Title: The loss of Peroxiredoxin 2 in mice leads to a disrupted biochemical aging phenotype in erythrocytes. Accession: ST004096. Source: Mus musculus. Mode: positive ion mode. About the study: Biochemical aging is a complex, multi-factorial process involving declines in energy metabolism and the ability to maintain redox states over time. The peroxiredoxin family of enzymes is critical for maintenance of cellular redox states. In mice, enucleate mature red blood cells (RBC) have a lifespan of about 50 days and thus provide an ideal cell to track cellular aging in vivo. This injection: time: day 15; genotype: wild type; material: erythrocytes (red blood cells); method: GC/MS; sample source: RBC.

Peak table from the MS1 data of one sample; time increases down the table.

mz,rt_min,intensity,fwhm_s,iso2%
325.0,14.34,1.4e5,2,-
128.9,14.34,7.0e4,3,-
269.1,14.34,6.5e4,4,-
299.3,14.35,1.7e5,2,-
356.2,14.35,9.4e4,3,-
71.1,14.35,7.6e4,1,-
210.1,14.35,7.0e4,2,-
355.1,14.35,1.3e5,4,-
313.2,14.35,7.2e4,3,-
430.1,14.35,7.1e4,5,-
327.1,14.35,1.5e5,2,-
415.0,14.36,9.2e4,4,-
197.1,14.36,7.0e4,2,-
251.1,14.36,7.3e4,1,-
55.1,14.37,9.5e4,2,-
189.1,14.37,6.4e4,2,-
221.2,14.37,2.0e5,1,-
129.2,14.38,6.9e4,2,-
326.2,14.38,6.7e4,2,-
195.1,14.39,7.0e4,2,-
77.2,14.39,7.4e4,2,-
220.8,14.40,9.4e4,4,-
314.5,14.40,6.6e4,2,-
269.3,14.40,6.4e4,1,-
315.1,14.40,7.8e4,2,27
145.2,14.40,7.7e4,3,-
343.2,14.41,1.1e5,2,-
97.2,14.42,7.0e4,2,-
203.3,14.42,6.5e4,3,-
211.1,14.42,7.3e4,1,-
204.4,14.43,1.1e5,3,-
299.3,14.43,8.4e4,2,-
326.1,14.43,6.5e4,2,-
197.2,14.44,8.0e4,1,-
250.1,14.44,6.7e4,1,-
59.1,14.45,8.5e4,3,-
325.0,14.45,1.6e5,7,-
145.8,14.45,8.3e4,5,-
279.5,14.45,7.3e4,6,-
77.1,14.46,8.1e4,3,-
253.2,14.46,7.4e4,1,-
163.0,14.46,6.3e4,7,-
132.3,14.47,8.8e4,2,-
284.1,14.47,6.8e4,3,-
117.0,14.47,7.0e4,3,-
93.0,14.47,6.6e4,4,-
415.1,14.48,1.1e5,4,-
340.2,14.48,8.1e4,3,-
189.2,14.48,7.3e4,3,-
295.1,14.48,7.3e4,1,-
190.3,14.48,6.6e4,3,-
176.2,14.48,6.4e4,2,-
179.1,14.49,8.9e4,2,-
356.2,14.49,6.6e4,4,-
429.1,14.49,1.6e5,6,-
220.8,14.50,1.3e5,3,-
96.9,14.50,7.2e4,3,-
87.2,14.50,7.1e4,1,-
211.1,14.50,6.5e4,1,-
72.0,14.50,1.3e5,2,-
279.2,14.50,6.6e4,2,-
327.0,14.51,1.5e5,3,-
69.1,14.51,7.1e4,1,-
146.2,14.52,1.1e5,3,-
194.1,14.52,8.4e4,2,-
131.0,14.52,8.7e4,3,-
129.2,14.52,7.7e4,3,-
203.2,14.52,7.4e4,2,-
95.3,14.52,6.9e4,3,-
149.3,14.53,9.3e4,2,-
176.1,14.53,6.6e4,1,-
135.1,14.54,1.1e5,2,-
266.5,14.54,8.8e4,2,-
87.1,14.54,6.4e4,1,-
284.1,14.54,6.4e4,1,-
72.0,14.54,1.2e5,2,-
219.1,14.55,7.7e4,1,-
313.3,14.55,7.0e4,1,-
355.1,14.56,1.6e5,3,-
192.2,14.56,1.4e5,5,-
146.2,14.56,1.2e5,3,-
249.0,14.56,7.7e4,1,-
197.1,14.56,7.2e4,2,-
205.6,14.57,1.7e5,4,-
430.3,14.57,7.7e4,3,-
97.0,14.57,6.6e4,2,-
269.2,14.57,6.6e4,3,-
265.9,14.58,9.7e4,1,-
144.8,14.58,6.7e4,1,-
357.1,14.58,6.4e4,2,-
206.1,14.58,2.7e5,3,-
327.2,14.58,1.1e5,1,-
399.0,14.58,7.9e4,2,-
222.1,14.58,6.6e4,1,-
248.6,14.59,7.7e4,2,-
69.0,14.59,6.7e4,2,-
355.0,14.60,1.5e5,1,-
431.1,14.60,7.2e4,2,-
204.4,14.61,8.6e4,2,-
415.3,14.62,8.6e4,4,-
357.3,14.62,6.3e4,2,-
340.6,14.62,1.9e5,2,-
194.0,14.62,6.9e4,1,-
97.0,14.63,8.8e4,2,-
356.1,14.63,8.6e4,2,-
148.9,14.64,6.7e4,2,-
324.7,14.64,9.8e4,2,-
280.7,14.64,3.2e5,2,-
132.2,14.65,1.1e5,1,-
428.8,14.65,1.0e5,3,-
190.2,14.65,6.8e4,3,-
119.1,14.65,1.1e5,2,-
250.9,14.66,1.0e5,1,-
134.1,14.66,8.0e4,3,-
81.0,14.66,6.6e4,1,-
177.3,14.67,9.0e4,2,-
205.5,14.68,1.4e5,3,-
133.4,14.68,1.3e5,2,-
218.9,14.69,6.3e4,7,-
95.6,14.69,1.0e5,3,-
190.4,14.70,1.7e5,2,-
448.6,14.71,1.2e5,1,-
376.8,14.71,6.7e4,1,-
62.1,14.71,6.6e4,2,-
140.2,14.72,2.1e5,2,-
86.1,14.72,2.0e5,2,-
371.3,14.72,1.3e5,1,-
356.3,14.72,1.3e5,2,-
87.1,14.72,1.2e5,2,-
316.3,14.72,8.5e4,3,-
190.2,14.72,2.9e5,2,-
357.3,14.72,2.9e5,2,-
313.1,14.72,2.4e5,3,-
100.1,14.72,1.5e5,2,-
222.3,14.72,1.5e5,2,-
430.3,14.72,1.3e5,4,-
287.6,14.72,1.1e5,2,-
463.4,14.72,9.4e4,2,-
293.2,14.72,7.5e4,1,-
266.3,14.72,7.4e4,3,-
114.2,14.72,2.9e5,2,-
154.2,14.72,2.7e5,2,-
178.3,14.72,2.6e5,2,-
299.2,14.72,2.4e5,2,-
232.3,14.72,2.1e5,2,-
89.9,14.72,1.8e5,2,-
210.2,14.72,1.5e5,2,-
298.4,14.72,1.4e5,2,-
441.7,14.72,1.4e5,1,-
251.2,14.72,1.4e5,2,-
288.4,14.72,1.2e5,1,-
242.2,14.72,1.2e5,1,-
269.2,14.72,1.1e5,2,-
60.1,14.72,1.1e5,2,-
323.4,14.72,1.0e5,2,-
88.1,14.72,8.0e4,2,-
238.3,14.72,7.5e4,1,-
278.3,14.72,6.5e4,2,-
182.2,14.73,3.3e5,2,-
457.4,14.73,3.0e5,1,-
231.3,14.73,2.9e5,1,-
300.5,14.73,2.9e5,2,-
194.2,14.73,2.8e5,1,-
443.0,14.73,2.8e5,2,-
258.3,14.73,2.8e5,2,-
198.2,14.73,2.8e5,2,-
180.2,14.73,2.6e5,2,-
253.2,14.73,2.6e5,1,-
456.5,14.73,2.5e5,1,-
168.2,14.73,2.5e5,2,-
184.2,14.73,2.4e5,2,-
271.5,14.73,2.4e5,1,-
365.8,14.73,2.3e5,2,-
350.9,14.73,2.2e5,1,-
66.0,14.73,2.2e5,2,-
365.1,14.73,2.2e5,2,-
287.3,14.73,2.2e5,2,-
314.3,14.73,2.0e5,2,-
230.3,14.73,2.0e5,1,-
429.4,14.73,1.9e5,1,-
345.3,14.73,1.9e5,1,-
244.2,14.73,1.9e5,2,-
297.3,14.73,1.8e5,1,-
225.4,14.73,1.7e5,1,-
455.8,14.73,1.7e5,2,-
312.3,14.73,1.7e5,2,-
315.3,14.73,1.7e5,2,-
284.3,14.73,1.6e5,1,-
322.8,14.73,1.6e5,1,-
350.1,14.73,1.5e5,2,-
442.2,14.73,1.5e5,1,-
226.2,14.73,1.4e5,2,-
285.3,14.73,1.3e5,1,-
102.1,14.73,1.3e5,2,-
416.9,14.73,1.2e5,2,-
250.5,14.73,1.1e5,2,-
252.1,14.73,1.1e5,2,-
387.1,14.73,9.9e4,1,-
240.6,14.73,9.5e4,1,-
317.3,14.73,9.4e4,3,-
338.1,14.73,9.3e4,2,-
363.1,14.73,9.0e4,2,-
401.3,14.73,8.9e4,1,-
268.1,14.73,8.1e4,3,-
223.2,14.73,8.1e4,3,-
439.6,14.73,8.0e4,1,-
309.2,14.73,7.8e4,2,-
298.1,14.73,7.4e4,3,-
362.1,14.73,7.4e4,1,-
296.4,14.73,7.2e4,2,-
348.6,14.73,6.5e4,2,-
440.7,14.73,6.5e4,2,-
339.5,14.73,2.7e5,2,-
239.2,14.73,2.2e5,2,-
65.1,14.73,2.0e5,2,-
242.7,14.73,1.9e5,1,-
286.4,14.73,1.5e5,2,-
364.5,14.73,1.4e5,2,-
338.6,14.73,1.3e5,1,-
250.2,14.73,1.1e5,3,-
289.3,14.73,1.0e5,3,-
224.7,14.73,9.8e4,2,-
321.6,14.73,9.6e4,2,-
455.1,14.73,9.5e4,1,-
268.9,14.73,9.4e4,2,-
87.4,14.73,9.3e4,2,-
270.0,14.73,8.3e4,1,-
349.5,14.73,7.4e4,2,-
415.3,14.74,1.0e5,2,-
106.9,14.75,1.3e5,2,-
107.6,14.75,6.6e4,1,-
415.1,14.76,1.2e5,7,-
279.3,14.76,9.3e4,1,-
429.8,14.76,6.5e4,2,-
179.0,14.76,9.1e4,1,-
295.1,14.77,8.9e4,2,-
267.9,14.77,6.9e4,2,-
128.8,14.77,2.1e5,1,-
339.2,14.77,1.2e5,1,-
144.6,14.78,1.0e5,2,-
220.7,14.78,8.6e4,1,-
354.4,14.78,8.4e4,3,-
161.3,14.78,7.5e4,1,-
82.1,14.78,7.1e4,1,-
132.7,14.79,1.6e5,1,-
130.7,14.79,1.1e5,2,-
132.1,14.79,6.6e4,5,-
145.9,14.80,7.1e4,2,-
161.0,14.80,1.1e5,2,-
328.6,14.80,8.7e4,4,-
280.2,14.81,1.1e5,2,-
327.6,14.81,1.0e5,1,-
401.1,14.81,7.0e4,5,-
133.8,14.82,9.0e4,2,-
353.5,14.82,8.8e4,2,-
130.8,14.82,7.8e4,2,-
328.0,14.83,1.0e5,6,-
176.2,14.83,8.5e4,5,-
357.1,14.83,6.3e4,1,-
96.8,14.84,1.2e5,3,-
135.5,14.84,7.6e4,2,-
355.7,14.84,7.5e4,2,-
325.1,14.85,1.9e5,4,-
268.2,14.85,9.4e4,1,-
69.1,14.85,7.8e4,1,-
203.9,14.85,6.6e4,9,-
146.1,14.85,6.5e4,5,-
197.2,14.85,7.0e4,2,-
190.2,14.86,1.0e5,3,-
329.0,14.86,8.2e4,3,-
415.0,14.86,8.9e4,4,-
280.7,14.87,3.1e5,1,-
223.1,14.87,7.4e4,1,-
295.3,14.87,6.8e4,2,-
355.4,14.87,1.2e5,2,-
129.2,14.87,7.9e4,3,-
103.0,14.87,6.8e4,4,-
221.1,14.87,1.9e5,4,-
284.3,14.87,6.8e4,2,-
115.1,14.88,8.9e4,1,-
119.1,14.88,8.7e4,8,-
97.2,14.88,8.3e4,1,-
93.1,14.88,6.5e4,3,-
339.6,14.88,7.6e4,1,-
132.6,14.89,1.0e5,2,-
299.1,14.89,9.1e4,1,-
197.2,14.90,7.6e4,2,-
205.8,14.90,2.5e5,2,-
354.7,14.90,1.5e5,1,-
399.1,14.90,8.5e4,1,-
145.2,14.91,8.3e4,2,-
356.0,14.91,7.5e4,6,-
324.8,14.91,1.2e5,2,-
280.0,14.91,9.7e4,3,-
219.2,14.91,7.8e4,2,-
356.3,14.91,7.2e4,4,-
146.4,14.92,1.6e5,2,-
149.2,14.92,1.3e5,5,-
251.2,14.92,6.8e4,4,-
415.9,14.92,6.5e4,1,-
414.8,14.92,1.3e5,1,-
249.1,14.93,9.9e4,2,-
203.2,14.93,7.1e4,2,-
204.5,14.93,9.9e4,3,-
340.2,14.93,8.1e4,4,-
342.4,14.94,8.4e4,2,-
148.1,14.95,1.2e5,8,-
176.7,14.95,7.8e4,3,-
134.1,14.95,6.9e4,5,-
355.1,14.96,2.2e5,2,-
279.5,14.96,6.8e4,2,-
205.7,14.96,1.8e5,2,-
251.2,14.97,6.5e4,2,-
279.9,14.98,7.5e4,2,-
96.8,14.98,6.6e4,3,-
179.2,14.98,6.3e4,3,-
97.1,14.99,8.0e4,2,-
401.0,14.99,6.8e4,5,-
280.3,14.99,1.2e5,4,-
105.1,14.99,7.7e4,3,-
197.1,15.00,9.3e4,2,-
121.0,15.00,9.0e4,2,-
203.4,15.00,8.5e4,1,-
284.1,15.00,8.0e4,1,-
382.5,15.00,7.0e4,1,-
57.1,15.00,6.3e4,2,-
129.2,15.00,2.0e5,1,-
130.9,15.00,1.1e5,3,-
119.2,15.00,1.0e5,2,-
145.1,15.00,7.7e4,3,-
210.1,15.00,7.1e4,2,-
81.2,15.00,7.0e4,2,-
415.6,15.00,6.7e4,2,-
149.1,15.01,1.7e5,2,-
343.5,15.01,1.1e5,2,-
324.6,15.01,8.8e4,2,-
71.1,15.01,8.8e4,2,-
69.1,15.01,7.3e4,2,-
356.3,15.01,8.7e4,2,-
205.8,15.02,1.6e5,2,-
54.9,15.02,7.9e4,2,-
131.2,15.02,1.3e5,3,-
430.3,15.02,1.1e5,2,-
264.7,15.02,8.4e4,2,-
339.4,15.02,7.2e4,3,-
328.2,15.02,6.8e4,4,-
387.2,15.02,6.9e4,2,-
116.9,15.03,8.1e4,2,-
313.0,15.03,6.5e4,2,-
189.2,15.03,6.4e4,2,-
59.1,15.03,1.0e5,1,-
326.1,15.03,9.6e4,2,-
190.1,15.03,7.1e4,2,-
489.3,15.03,6.4e4,2,-
72.3,15.05,2.3e5,1,-
357.1,15.05,7.8e4,4,-
249.1,15.05,9.6e4,6,-
221.4,15.06,1.1e5,3,-
204.7,15.06,8.2e4,2,-
249.3,15.07,7.5e4,1,-
269.2,15.07,6.4e4,2,-
430.1,15.07,1.3e5,1,-
279.6,15.07,9.3e4,2,-
69.1,15.08,6.5e4,1,-
165.1,15.08,6.3e4,2,-
327.0,15.08,2.0e5,5,-
325.8,15.08,8.6e4,1,-
284.2,15.08,6.7e4,3,-
280.6,15.09,2.5e5,2,-
204.3,15.09,8.6e4,2,-
162.9,15.09,7.3e4,3,-
96.9,15.09,6.4e4,2,-
148.0,15.10,1.1e5,2,-
103.0,15.10,8.0e4,2,-
195.2,15.10,7.9e4,3,-
264.6,15.10,7.6e4,2,-
250.7,15.10,7.5e4,1,-
222.1,15.10,6.9e4,3,-
266.1,15.10,6.4e4,1,-
415.2,15.10,1.2e5,2,-
401.0,15.10,6.8e4,4,-
205.7,15.11,2.0e5,5,-
190.7,15.11,1.6e5,3,-
95.5,15.12,1.2e5,2,-
219.2,15.12,1.1e5,1,-
280.1,15.12,1.0e5,3,-
266.6,15.12,7.9e4,1,-
401.1,15.12,7.0e4,3,-
265.1,15.12,1.5e5,4,-
249.3,15.12,8.6e4,1,-
71.2,15.13,7.7e4,2,-
145.4,15.13,7.6e4,4,-
329.0,15.14,7.2e4,1,-
299.0,15.14,6.7e4,3,-
324.7,15.14,1.1e5,2,-
429.6,15.14,9.5e4,1,-
132.3,15.14,8.1e4,4,-
93.1,15.14,6.7e4,3,-
146.2,15.15,9.1e4,2,-
326.4,15.16,7.6e4,2,-
